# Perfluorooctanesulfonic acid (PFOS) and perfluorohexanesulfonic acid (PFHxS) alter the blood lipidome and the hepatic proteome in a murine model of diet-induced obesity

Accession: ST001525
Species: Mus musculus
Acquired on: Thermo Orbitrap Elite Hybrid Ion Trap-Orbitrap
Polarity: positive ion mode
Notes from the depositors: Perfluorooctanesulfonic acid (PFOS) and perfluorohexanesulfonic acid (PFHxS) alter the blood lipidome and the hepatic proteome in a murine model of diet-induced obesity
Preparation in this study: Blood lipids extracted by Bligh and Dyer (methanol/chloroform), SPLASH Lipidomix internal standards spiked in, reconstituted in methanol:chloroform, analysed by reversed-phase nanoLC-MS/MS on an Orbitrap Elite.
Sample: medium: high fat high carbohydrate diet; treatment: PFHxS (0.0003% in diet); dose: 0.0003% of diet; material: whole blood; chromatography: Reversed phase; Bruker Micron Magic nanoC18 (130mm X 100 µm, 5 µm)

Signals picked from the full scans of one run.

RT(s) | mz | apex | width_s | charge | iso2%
542 | 428.891 | 2.9e3 | 27 | - | -
542 | 447.123 | 2.4e3 | 130 | - | -
542 | 356.073 | 2.1e3 | 18 | - | -
542 | 452.870 | 1.6e3 | 7 | - | -
542 | 395.080 | 8.0e2 | 35 | - | -
542 | 369.122 | 7.7e2 | 37 | - | -
542 | 721.737 | 6.7e2 | 38 | - | -
542 | 624.236 | 6.6e2 | 39 | - | -
544 | 454.867 | 9.1e2 | 19 | - | -
545 | 527.069 | 8.7e2 | 58 | - | -
549 | 884.733 | 6.8e2 | 27 | - | -
550 | 935.729 | 1.0e3 | 51 | - | -
550 | 902.753 | 6.6e2 | 30 | - | -
552 | 772.735 | 8.8e2 | 22 | - | -
555 | 578.801 | 1.2e3 | 115 | - | -
556 | 442.766 | 7.2e2 | 56 | - | -
558 | 1065.748 | 8.1e2 | 83 | - | -
561 | 714.716 | 8.0e2 | 57 | - | -
564 | 527.744 | 9.7e2 | 117 | - | -
564 | 618.738 | 9.1e2 | 59 | - | -
566 | 430.888 | 7.2e3 | 6 | 1 | 85
566 | 428.891 | 3.9e3 | 6 | - | -
566 | 434.882 | 2.7e3 | 6 | - | -
566 | 452.870 | 2.0e3 | 6 | - | -
566 | 450.873 | 1.0e3 | 12 | - | -
566 | 980.770 | 9.0e2 | 79 | - | -
566 | 851.756 | 8.1e2 | 68 | - | -
566 | 703.752 | 7.2e2 | 13 | - | -
567 | 878.714 | 7.0e2 | 13 | - | -
567 | 987.731 | 6.5e2 | 37 | - | -
569 | 663.779 | 1.5e3 | 130 | - | -
569 | 708.759 | 1.2e3 | 111 | - | -
571 | 974.753 | 9.9e2 | 103 | 1 | -
572 | 715.781 | 8.3e2 | 121 | - | -
572 | 844.734 | 8.0e2 | 48 | - | -
574 | 793.737 | 9.3e2 | 83 | - | -
574 | 572.784 | 8.1e2 | 67 | - | -
576 | 385.873 | 7.3e2 | 63 | - | -
577 | 766.778 | 7.8e2 | 60 | - | -
580 | 850.751 | 1.0e3 | 45 | - | -
580 | 630.803 | 7.9e2 | 46 | - | -
580 | 742.740 | 7.3e2 | 19 | - | -
582 | 657.822 | 2.2e3 | 89 | - | -
582 | 714.776 | 1.5e3 | 109 | - | -
582 | 845.739 | 6.9e2 | 43 | - | -
584 | 838.778 | 1.2e3 | 97 | 1 | -
584 | 760.822 | 1.1e3 | 38 | - | -
585 | 799.754 | 1.1e3 | 150 | - | -
585 | 929.773 | 9.4e2 | 86 | - | -
588 | 521.848 | 1.6e3 | 143 | - | -
588 | 736.783 | 9.7e2 | 42 | - | -
588 | 374.102 | 7.9e2 | 26 | - | -
588 | 760.762 | 7.1e2 | 28 | - | -
588 | 476.807 | 6.6e2 | 61 | - | -
590 | 430.888 | 1.2e4 | 8 | - | -
590 | 432.885 | 9.9e3 | 8 | - | -
590 | 428.891 | 5.8e3 | 8 | - | -
590 | 434.882 | 4.7e3 | 8 | - | -
590 | 452.870 | 3.9e3 | 8 | - | -
590 | 454.867 | 3.5e3 | 8 | - | -
590 | 450.873 | 2.3e3 | 11 | - | -
590 | 708.819 | 1.8e3 | 97 | - | -
590 | 832.821 | 1.4e3 | 18 | - | -
590 | 838.838 | 1.4e3 | 88 | - | -
590 | 394.301 | 1.2e3 | 99 | - | -
590 | 456.864 | 1.1e3 | 10 | - | -
590 | 436.879 | 1.1e3 | 6 | - | -
590 | 527.804 | 1.0e3 | 62 | - | -
590 | 709.764 | 7.6e2 | 53 | - | -
591 | 651.805 | 1.5e3 | 82 | - | -
591 | 742.800 | 1.2e3 | 70 | - | -
591 | 657.762 | 1.1e3 | 110 | - | -
591 | 974.813 | 7.1e2 | 58 | - | -
594 | 365.105 | 2.6e3 | 298 | - | -
594 | 844.794 | 1.4e3 | 85 | 1 | -
594 | 702.803 | 1.4e3 | 96 | - | -
594 | 612.782 | 9.9e2 | 76 | - | -
594 | 618.773 | 8.3e2 | 50 | - | -
594 | 579.806 | 6.6e2 | 20 | - | -
595 | 793.797 | 1.6e3 | 133 | - | -
595 | 872.758 | 7.6e2 | 32 | - | -
595 | 590.773 | 7.3e2 | 54 | - | -
596 | 787.780 | 1.4e3 | 74 | - | -
596 | 923.756 | 1.1e3 | 158 | - | -
596 | 618.830 | 7.0e2 | 29 | - | -
598 | 476.842 | 7.8e2 | 90 | - | -
599 | 748.756 | 9.3e2 | 102 | - | -
599 | 1059.731 | 7.7e2 | 55 | - | -
599 | 515.830 | 7.5e2 | 28 | - | -
599 | 521.787 | 7.1e2 | 46 | - | -
599 | 703.807 | 7.0e2 | 52 | - | -
599 | 654.125 | 6.6e2 | 33 | - | -
601 | 356.073 | 2.1e3 | 23 | - | -
601 | 566.828 | 1.5e3 | 71 | - | -
601 | 878.775 | 9.2e2 | 121 | - | -
601 | 475.003 | 7.1e2 | 138 | - | -
601 | 1008.793 | 7.0e2 | 28 | - | -
601 | 359.064 | 6.9e2 | 27 | - | -
602 | 430.888 | 8.5e3 | 9 | 1 | 82
602 | 428.891 | 5.0e3 | 8 | - | -
602 | 434.882 | 3.1e3 | 9 | - | -
602 | 452.870 | 2.7e3 | 8 | - | -
602 | 454.867 | 2.4e3 | 8 | - | -
602 | 450.873 | 1.5e3 | 11 | - | -
602 | 441.298 | 1.2e3 | 87 | - | -
602 | 436.880 | 8.8e2 | 8 | - | -
602 | 529.757 | 6.9e2 | 38 | - | -
604 | 606.825 | 1.0e3 | 102 | - | -
604 | 436.870 | 1.0e3 | 119 | - | -
605 | 470.850 | 7.8e2 | 49 | - | -
607 | 1059.791 | 7.5e2 | 107 | - | -
607 | 449.121 | 7.4e2 | 42 | - | -
609 | 572.845 | 1.9e3 | 94 | - | -
609 | 652.146 | 8.4e2 | 141 | - | -
610 | 600.808 | 7.1e2 | 58 | - | -
612 | 360.032 | 6.8e2 | 13 | - | -
613 | 452.870 | 2.1e3 | 7 | - | -
618 | 788.784 | 6.7e2 | 10 | - | -
634 | 872.759 | 6.7e2 | 15 | - | -
643 | 743.193 | 8.7e2 | 25 | - | -
643 | 1053.774 | 7.4e2 | 21 | - | -
644 | 653.143 | 6.7e2 | 50 | - | -
653 | 449.121 | 8.0e2 | 27 | - | -
659 | 452.870 | 1.4e3 | 16 | - | -
663 | 582.103 | 6.6e2 | 44 | - | -
664 | 657.762 | 7.4e2 | 48 | - | -
668 | 714.776 | 8.5e2 | 36 | - | -
668 | 369.122 | 7.7e2 | 30 | - | -
673 | 447.123 | 2.1e3 | 32 | - | -
675 | 703.808 | 6.6e2 | 76 | - | -
676 | 573.849 | 7.3e2 | 15 | - | -
676 | 418.033 | 7.2e2 | 15 | - | -
676 | 1104.772 | 7.1e2 | 20 | - | -
679 | 430.888 | 9.4e3 | 7 | 1 | 86
679 | 428.891 | 4.7e3 | 10 | - | -
679 | 434.882 | 3.3e3 | 8 | - | -
679 | 454.867 | 2.4e3 | 8 | - | -
679 | 452.870 | 2.4e3 | 7 | - | -
679 | 450.873 | 1.0e3 | 13 | - | -
679 | 456.864 | 8.7e2 | 15 | - | -
679 | 436.880 | 7.7e2 | 17 | - | -
679 | 624.236 | 7.4e2 | 23 | - | -
686 | 393.297 | 3.5e3 | 40 | - | -
686 | 392.288 | 1.1e3 | 12 | - | -
702 | 356.073 | 1.9e3 | 40 | - | -
702 | 436.879 | 8.6e2 | 4 | - | -
708 | 845.799 | 7.8e2 | 10 | - | -
710 | 395.080 | 6.8e2 | 26 | - | -
717 | 393.297 | 4.3e3 | 16 | 1 | -
717 | 414.270 | 2.0e3 | 20 | - | -
717 | 452.870 | 1.6e3 | 12 | - | -
717 | 450.873 | 9.6e2 | 16 | - | -
717 | 522.114 | 8.7e2 | 23 | - | -
719 | 430.888 | 8.7e3 | 12 | 1 | 67
719 | 428.891 | 3.8e3 | 15 | - | -
719 | 434.882 | 2.8e3 | 14 | - | -
719 | 454.867 | 1.8e3 | 18 | - | -
719 | 371.316 | 1.5e3 | 34 | - | -
721 | 447.123 | 2.4e3 | 16 | - | -
724 | 470.099 | 7.8e2 | 26 | - | -
726 | 709.825 | 9.1e2 | 44 | - | -
726 | 375.095 | 7.2e2 | 108 | - | -
726 | 815.214 | 6.8e2 | 194 | - | -
730 | 356.073 | 1.9e3 | 25 | - | -
735 | 1059.791 | 8.1e2 | 165 | - | -
736 | 566.828 | 1.2e3 | 26 | - | -
736 | 419.316 | 6.9e2 | 36 | - | -
738 | 929.773 | 6.9e2 | 34 | - | -
738 | 760.822 | 6.8e2 | 50 | - | -
739 | 839.782 | 6.6e2 | 9 | - | -
742 | 872.818 | 9.3e2 | 89 | - | -
742 | 481.834 | 6.9e2 | 15 | - | -
744 | 968.797 | 1.1e3 | 53 | - | -
747 | 866.802 | 6.6e2 | 63 | - | -
753 | 663.779 | 7.3e2 | 53 | - | -
760 | 452.870 | 3.2e3 | 7 | - | -
760 | 454.867 | 2.7e3 | 7 | - | -
760 | 450.873 | 1.9e3 | 7 | - | -
760 | 391.284 | 1.4e3 | 13 | - | -
762 | 917.799 | 1.0e3 | 351 | - | -
765 | 743.193 | 9.2e2 | 56 | - | -
768 | 1008.794 | 6.6e2 | 57 | - | -
770 | 794.802 | 7.1e2 | 43 | - | -
773 | 430.888 | 1.2e4 | 12 | 1 | 78
773 | 428.891 | 5.0e3 | 13 | - | -
773 | 434.882 | 3.4e3 | 15 | - | -
773 | 452.870 | 2.8e3 | 12 | - | -
773 | 454.867 | 2.5e3 | 10 | - | -
773 | 436.879 | 1.2e3 | 9 | - | -
773 | 456.864 | 1.1e3 | 23 | - | -
773 | 923.756 | 6.5e2 | 28 | - | -
774 | 450.873 | 1.4e3 | 22 | - | -
783 | 754.804 | 6.6e2 | 27 | - | -
785 | 433.888 | 8.6e2 | 10 | - | -
785 | 614.178 | 6.6e2 | 13 | - | -
788 | 845.800 | 6.8e2 | 12 | - | -
788 | 395.062 | 6.5e2 | 31 | - | -
790 | 356.073 | 2.2e3 | 50 | - | -
791 | 838.778 | 7.4e2 | 41 | - | -
798 | 540.159 | 6.8e2 | 81 | - | -
